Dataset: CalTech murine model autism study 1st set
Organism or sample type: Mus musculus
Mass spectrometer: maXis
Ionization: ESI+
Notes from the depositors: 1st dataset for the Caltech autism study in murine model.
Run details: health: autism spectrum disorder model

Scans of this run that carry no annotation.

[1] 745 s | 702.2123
strong (>30%): 184.0724 223.0635 355.0721 371.0997 445.1185
medium (5-30%): 225.0422 266.9982 281.0506 285.0087 297.0819 299.0608 356.0654 359.0248 372.1020 373.0934 429.0869 430.0907 446.1206 447.1164 698.9547 700.5362 702.2128

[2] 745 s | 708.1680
strong (>30%): 184.0722 706.5399
medium (5-30%): 185.0743 225.0604 663.4661 705.5844 708.1664
weak (<5%): 223.0638 224.0614 299.0818 300.0591 355.0682 372.1021 374.0951 445.1325 448.1154 571.4728 704.5634 705.4575 705.7960 706.4016 706.4693

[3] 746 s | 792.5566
strong (>30%): 184.0720 651.5337 652.5375 792.5589
medium (5-30%): 124.9985 186.0760 341.3013 603.5280 617.5467 649.5138 653.5394 788.6094 789.6110 790.5427
weak (<5%): 145.1007 146.9775 161.1312 354.2733 478.3241 647.5131 789.5548 790.6091

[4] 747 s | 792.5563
strong (>30%): 184.0726 651.5344 652.5355 792.5559
medium (5-30%): 354.2739 653.5402 789.6168
weak (<5%): 129.0697 185.0745 195.0053 258.0024 267.2656 310.3132 355.2795 504.3374 617.5523 648.5107 737.4639 780.5532 788.6016 789.5266 790.5768

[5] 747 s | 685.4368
strong (>30%): 184.0709 685.4365
weak (<5%): 87.0436 132.0930 157.1211 185.0736 189.0890 247.2417 282.2634 384.1624 390.3036 545.4537 552.3201 553.9279 578.5029 589.5198 615.0182 665.4443 670.4216 682.3730 683.4468 683.5060

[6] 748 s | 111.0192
strong (>30%): 97.0085
medium (5-30%): 78.9977 87.0032 88.0029 89.0002 93.0009 100.0110 106.0148 111.0214

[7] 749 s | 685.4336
strong (>30%): 685.4366
medium (5-30%): 184.0721 547.4761
weak (<5%): 86.0938 87.0411 135.1119 137.0561 149.0464 159.1103 168.1627 177.1184 184.1830 206.0102 264.2597 489.0400 495.2522 547.3705 548.4862 586.4832 653.9697 665.4671 665.5577

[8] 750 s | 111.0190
strong (>30%): 88.0034 97.0092
medium (5-30%): 83.9951 92.9968 100.0107 102.9532 109.0120

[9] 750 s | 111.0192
strong (>30%): 88.0028 97.0078 100.0113 109.0183
medium (5-30%): 78.9916 90.9447 93.9979 98.0050 101.9453 106.0158

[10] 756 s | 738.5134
strong (>30%): 184.0734 597.4897
medium (5-30%): 124.9965 185.0781 203.1812 311.2554 330.2805 563.5057 564.5047 598.4898 599.4873 601.5206 682.4698 734.5705 735.4818 735.5729 736.5777
weak (<5%): 135.1152 237.2226 271.2045 700.5002 736.4865

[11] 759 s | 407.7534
strong (>30%): 337.1669 339.1857 386.7480 397.2530
medium (5-30%): 130.0622 140.9999 143.9931 157.0168 174.9711 198.9955 199.9966 216.0687 235.0954 264.2026 338.1643 379.2460 379.7388 388.0159 388.2497 395.7543 405.1712 405.2583

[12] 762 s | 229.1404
strong (>30%): 229.1395
medium (5-30%): 93.0561 123.0814 141.0667 148.0850 149.0689 163.9642 181.1367 189.1048 207.0195 213.1649
weak (<5%): 188.1113 211.1211

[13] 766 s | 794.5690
strong (>30%): 184.0721 653.5491 654.5510 794.5715
medium (5-30%): 95.0862 124.9984 146.9803 164.0076 185.0748 195.0022 310.3055 339.2923 603.5289 649.5182 650.5171 651.5329 652.5332 655.5461 791.5457 792.0385 792.5027 792.5596

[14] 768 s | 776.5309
strong (>30%): 184.0730 603.5330 776.5206
medium (5-30%): 86.0954 146.9816 387.2891 388.2885 575.4974 593.4565 594.4503 597.4819 604.5338 636.5134 693.9875 717.4501 718.4470 721.4727 772.5149 774.5457 774.5868
weak (<5%): 163.1444 605.5364

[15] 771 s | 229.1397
strong (>30%): 229.1404
medium (5-30%): 85.0977 119.9743 129.9659 163.9635 181.9782 190.1008
weak (<5%): 148.0848 186.1053 211.1309

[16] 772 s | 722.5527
strong (>30%): 184.0723 722.5541
medium (5-30%): 146.9802 284.2910 538.5200 539.5250 556.5325 557.5316 558.5435 667.4247 719.5724 720.5769
weak (<5%): 86.0983 124.9947 185.0757 266.2861 272.2564 363.2935 521.4608 543.4362 544.4384 720.4697

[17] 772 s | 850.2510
strong (>30%): 281.0505 299.0616 355.0679 356.0668 371.1015 669.4904
medium (5-30%): 167.0531 184.0729 207.0314 223.0626 266.9949 285.0101 341.0192 357.0682 359.0331 372.0934 373.0849 429.0904 445.1200 670.4888 793.4781 808.0002

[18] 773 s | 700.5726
strong (>30%): 184.0722
medium (5-30%): 252.2657 264.2683 265.2705 520.5164 682.5567 698.4476
weak (<5%): 86.0957 124.9995 146.9798 185.0732 215.1648 282.2766 490.5089 495.4442 502.4934 504.5265 521.5203 538.5243 683.5659 697.9874 698.9558

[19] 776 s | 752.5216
strong (>30%): 146.9796 184.0720 693.4503 752.5216
medium (5-30%): 86.0965 547.4731 569.4561 570.4628 571.4676 694.4496
weak (<5%): 195.0066 219.2059 363.2884 439.2331 542.4867 548.4811 569.3956 570.5105 611.5248 694.5269 695.4562 696.4531

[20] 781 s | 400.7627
strong (>30%): 184.0716 371.2416 389.2579 389.7585 390.2560
medium (5-30%): 86.0939 157.0200 181.0526 190.9217 285.0143 293.1505 295.1587 354.7596 371.2124 372.2325 378.7528 380.2566 381.2072 381.7582 390.1944 390.7519 399.2567

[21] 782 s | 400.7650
strong (>30%): 184.0736 389.2526
medium (5-30%): 125.0012 161.0155 169.0185 183.9971 185.0694 234.0385 264.2732 270.0118 294.1558 371.2460 372.2475 380.2456 380.4270 380.7523 381.2494 381.7367 389.7610 390.2563 390.7488 391.2718

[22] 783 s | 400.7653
strong (>30%): 184.0707 389.2578 389.7575
medium (5-30%): 86.0953 93.0672 165.0204 182.0415 184.0252 238.9798 262.0729 266.1372 293.1508 294.1541 371.2475 372.2443 379.9821 380.2489 380.7520 381.2491 382.2475 390.2565 390.7488

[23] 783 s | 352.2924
strong (>30%): 184.0725 264.2682 343.2885
medium (5-30%): 93.0687 96.0768 105.0712 109.0987 124.9985 149.1335 195.0946 230.1426 239.2397 256.2593 261.1523 265.2792 281.0891 294.2346 343.7865
weak (<5%): 184.9571 185.0751 216.9194 293.1281

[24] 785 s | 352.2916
strong (>30%): 184.0720 264.2685
medium (5-30%): 93.0695 109.0976 124.9984 185.0747 256.2610 267.2064 304.8964 307.2502 343.2028 343.2831 343.7891 350.2022
weak (<5%): 95.0850 230.0886 247.1270 265.2814 301.7414 317.7459 341.9564 350.3407

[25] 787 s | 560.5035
strong (>30%): 560.5031
weak (<5%): 134.9755 332.1975 349.1719 443.2664 503.6760 515.2913 517.8394 542.4953 542.5202 543.5317 553.1276 557.4969 558.5685

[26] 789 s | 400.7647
strong (>30%): 184.0720 380.2481 389.2567 390.2553
medium (5-30%): 86.0971 199.9366 228.0487 238.9247 258.0033 293.1480 294.1602 370.2381 371.2418 371.7455 372.2482 378.7540 380.7512 381.2437 381.7447 389.7536 390.7187 390.7604

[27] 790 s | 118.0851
strong (>30%): 118.0849
medium (5-30%): 94.9423

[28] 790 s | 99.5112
strong (>30%): 88.0029 97.0080
medium (5-30%): 79.0008 88.0611
weak (<5%): 98.0020

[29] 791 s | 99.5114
strong (>30%): 88.0045 97.0100
medium (5-30%): 78.9957 96.9470 98.0068

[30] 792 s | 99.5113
strong (>30%): 88.0023 89.0013 97.0086
medium (5-30%): 78.9791 79.0003 81.9863 96.0124 97.0567 98.0050

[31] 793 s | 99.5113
strong (>30%): 88.0029 97.0078
medium (5-30%): 74.9363 78.9944 87.0046 89.0015 97.1039 98.0075
weak (<5%): 92.9467

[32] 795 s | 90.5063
strong (>30%): 88.0034
medium (5-30%): 78.9981 89.0019
weak (<5%): 83.9966 84.9910 88.9064

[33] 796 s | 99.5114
strong (>30%): 88.0042 97.0087
medium (5-30%): 78.9976 89.0018 98.0068
weak (<5%): 74.9361 78.9777 83.9979 87.0009 87.9836 88.0325 90.0017 91.0091 92.9470 93.0034 94.0002 94.9415

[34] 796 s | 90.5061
strong (>30%): 88.0029
medium (5-30%): 78.9979 83.9966 87.0055 89.0039
weak (<5%): 79.0186 79.9975 84.9469 84.9961 88.1093

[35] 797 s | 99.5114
strong (>30%): 88.0039 97.0085
medium (5-30%): 78.9973 89.0005 98.0039
weak (<5%): 79.9953 87.0034 92.9470 92.9980 96.1246

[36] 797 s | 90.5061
strong (>30%): 88.0035
medium (5-30%): 78.9987 83.9960 87.0039 89.0011
weak (<5%): 77.9992 79.9962 87.9116 87.9775

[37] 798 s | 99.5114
strong (>30%): 88.0032 97.0085
medium (5-30%): 78.9998 83.9942 87.0023 89.0005 96.0110 98.0047
weak (<5%): 74.9379 79.9963 88.0504 90.0017 91.0061 92.9455 93.9919 96.9793

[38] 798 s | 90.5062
strong (>30%): 88.0033
medium (5-30%): 78.9986 87.0041 89.0014
weak (<5%): 77.9966 79.9972 83.9936 86.8831 87.9557

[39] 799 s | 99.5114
strong (>30%): 87.0037 88.0038 97.0086
medium (5-30%): 77.9982 78.9977 83.9952 88.9995 93.0027 96.0084 98.0045
weak (<5%): 82.9953 90.0047 92.9465 97.0294

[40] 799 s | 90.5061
strong (>30%): 87.0033 88.0036
medium (5-30%): 77.9975 78.9993 83.9943 89.0001
weak (<5%): 79.9957 82.9953

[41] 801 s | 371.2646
strong (>30%): 264.2670 371.2648
medium (5-30%): 104.1025 118.9142 136.0596 162.9468 180.9573 198.9653 216.9729 253.1424 258.0409 353.2584 362.2587 362.7674
weak (<5%): 85.8948 167.0777 190.2352 265.2869 266.2723 300.8299 301.8653 310.0724

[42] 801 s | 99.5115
strong (>30%): 78.9979 87.0036 88.0032 96.0089 97.0081
medium (5-30%): 77.9983 89.0013 90.9456 92.9467 98.0059
weak (<5%): 74.9346 79.9945 83.9962 93.0022

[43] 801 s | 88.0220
strong (>30%): 77.0015 77.9981 86.0037

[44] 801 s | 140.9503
strong (>30%): 97.9672 98.9749 140.9497
medium (5-30%): 97.9988 99.9442 99.9812 102.0195 112.9636 113.9819 115.9771 116.9845 117.9604 117.9773 118.9382 118.9682 126.9350 126.9687 127.9293 128.9542 131.9443 134.9944 136.9570

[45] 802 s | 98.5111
strong (>30%): 87.0036 88.0031 96.0086 97.0088
medium (5-30%): 77.9973 79.9953 89.0023
weak (<5%): 79.0007 90.9456 92.9460

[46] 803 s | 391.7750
strong (>30%): 371.2635 371.7665
medium (5-30%): 162.9452 180.9559 216.9807 258.0415 264.2684 362.2602 362.7580 372.2681 380.2716 380.7722
weak (<5%): 118.9181 136.9314 198.9694 222.0181 240.0320 252.1496 321.2060 339.2129 381.2723 389.2672

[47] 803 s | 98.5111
strong (>30%): 77.9985 87.0034 96.0080 97.0088
medium (5-30%): 88.0041 89.0011
weak (<5%): 79.0163 81.9981 82.9934 86.0073 88.0270 90.0060 90.9482 91.9500 96.0320

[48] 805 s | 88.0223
strong (>30%): 77.0003 77.9971 86.0044
medium (5-30%): 77.0193 81.9989 82.9970

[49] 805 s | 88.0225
strong (>30%): 81.9987 86.0047
medium (5-30%): 77.9956 85.0061 85.9441 86.0305

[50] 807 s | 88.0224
strong (>30%): 76.9997 77.9979 86.0061

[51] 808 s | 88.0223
strong (>30%): 76.9992 77.9980 86.0050
medium (5-30%): 74.9370 79.0192

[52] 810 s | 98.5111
strong (>30%): 87.0034 96.0077
medium (5-30%): 77.9982 86.0072 88.0035
weak (<5%): 81.9991 88.9636 89.0026 90.0087 91.9999 93.0105 96.0565 97.0089

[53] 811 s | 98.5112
strong (>30%): 87.0030 96.0082
medium (5-30%): 77.9984 86.0070 88.0030
weak (<5%): 74.9537 76.9991 78.9981 81.9052 82.9961 83.9961 88.0216 90.9417 90.9886 95.0095 97.0098

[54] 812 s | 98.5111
strong (>30%): 87.0035 96.0081
medium (5-30%): 77.9987 82.9958 86.0063 88.0057 89.0008 90.9463
weak (<5%): 77.0019 82.9751 83.0981 86.9815 88.0247 89.9963 91.9598 95.0114 97.0074

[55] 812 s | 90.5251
strong (>30%): 87.0032
medium (5-30%): 77.9985 88.0046
weak (<5%): 78.9964 79.0154 82.9952 88.0232

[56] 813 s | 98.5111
strong (>30%): 87.0033 96.0080
medium (5-30%): 77.9989 86.0062 97.0088
weak (<5%): 77.0004 77.9689 78.9976 82.9935 87.0522 88.0029 88.0207 88.9489 89.9619 90.9445 95.0112

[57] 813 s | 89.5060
strong (>30%): 87.0034
medium (5-30%): 77.9980 86.0067
weak (<5%): 77.0010 82.9961 88.0031

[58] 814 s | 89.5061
strong (>30%): 87.0031
medium (5-30%): 77.9981 86.0054
weak (<5%): 82.9959

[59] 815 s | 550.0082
strong (>30%): 526.9907
medium (5-30%): 115.9582 133.9687 525.9977 527.4976 527.9880 528.4958 538.5037
weak (<5%): 95.0073 113.9615 136.0632 229.9182 247.9269 299.9283 453.9513 474.9451 517.9966 526.4976 527.4332 536.9982 538.9990 545.9470

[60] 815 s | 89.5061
strong (>30%): 87.0033
medium (5-30%): 77.9979 86.0053
weak (<5%): 77.0015 82.9966 88.0038

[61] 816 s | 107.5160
strong (>30%): 86.0138 96.0098
medium (5-30%): 75.0040 91.0502 100.9804 105.9330

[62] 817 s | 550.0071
strong (>30%): 526.9937
medium (5-30%): 115.9584 133.9695 527.4956 527.9909 538.5003
weak (<5%): 95.0122 117.9586 229.9212 247.9332 321.9311 453.9475 470.4776 470.9890 525.9973 526.5045 526.8052 526.9318 527.4426 536.9919 545.9585 547.4990

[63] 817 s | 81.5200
strong (>30%): 79.0174
medium (5-30%): 76.5140
weak (<5%): 75.0081 77.0191
